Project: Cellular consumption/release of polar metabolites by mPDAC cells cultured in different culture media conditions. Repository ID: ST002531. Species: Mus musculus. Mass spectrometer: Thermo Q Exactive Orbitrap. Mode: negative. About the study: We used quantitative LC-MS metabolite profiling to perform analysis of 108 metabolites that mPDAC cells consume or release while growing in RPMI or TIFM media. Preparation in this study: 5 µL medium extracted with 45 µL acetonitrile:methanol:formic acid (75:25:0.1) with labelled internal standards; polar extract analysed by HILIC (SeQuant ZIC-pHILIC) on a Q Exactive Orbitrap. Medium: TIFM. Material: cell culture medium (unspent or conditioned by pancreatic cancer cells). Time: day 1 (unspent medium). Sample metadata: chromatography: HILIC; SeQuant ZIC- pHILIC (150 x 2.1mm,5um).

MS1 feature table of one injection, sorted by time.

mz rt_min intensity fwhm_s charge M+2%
106.070 10.42 1.3e5 14 - -
146.027 10.42 1.0e5 7 - -
325.117 10.42 7.6e4 9 - -
334.993 10.42 6.8e4 8 - -
167.037 10.42 6.1e4 12 - -
159.537 10.42 5.4e4 28 - -
197.960 10.42 4.9e4 76 - -
250.852 10.42 4.8e4 20 - -
90.972 10.42 4.6e4 16 - -
149.317 10.42 4.2e4 8 - -
98.025 10.42 4.1e4 16 - -
360.120 10.42 4.1e4 26 - -
197.527 10.42 4.0e4 26 - -
128.692 10.42 3.8e4 12 - -
158.588 10.42 3.6e4 14 - -
137.992 10.42 3.5e4 22 - -
384.523 10.42 3.4e4 31 - -
152.924 10.42 3.3e4 8 - -
121.885 10.42 3.2e4 13 - -
107.594 10.42 3.1e4 20 - -
81.553 10.42 3.1e4 27 - -
81.197 10.42 3.0e4 14 - -
85.250 10.42 2.7e4 15 - -
119.947 10.42 2.4e4 22 - -
85.221 10.42 2.3e4 12 - -
72.390 10.42 2.2e4 21 - -
298.118 10.44 2.7e5 11 - -
315.083 10.44 1.7e5 11 - -
320.101 10.44 1.6e5 12 - -
334.131 10.44 8.0e4 7 - -
303.135 10.44 7.3e4 11 - -
151.048 10.44 6.4e4 9 - -
523.372 10.44 5.9e4 18 - -
152.053 10.44 5.2e4 9 - -
151.090 10.44 5.2e4 9 - -
92.470 10.44 4.3e4 13 - -
174.020 10.44 4.2e4 8 - -
216.295 10.44 4.1e4 31 - -
115.603 10.44 3.5e4 29 - -
104.414 10.44 3.5e4 25 - -
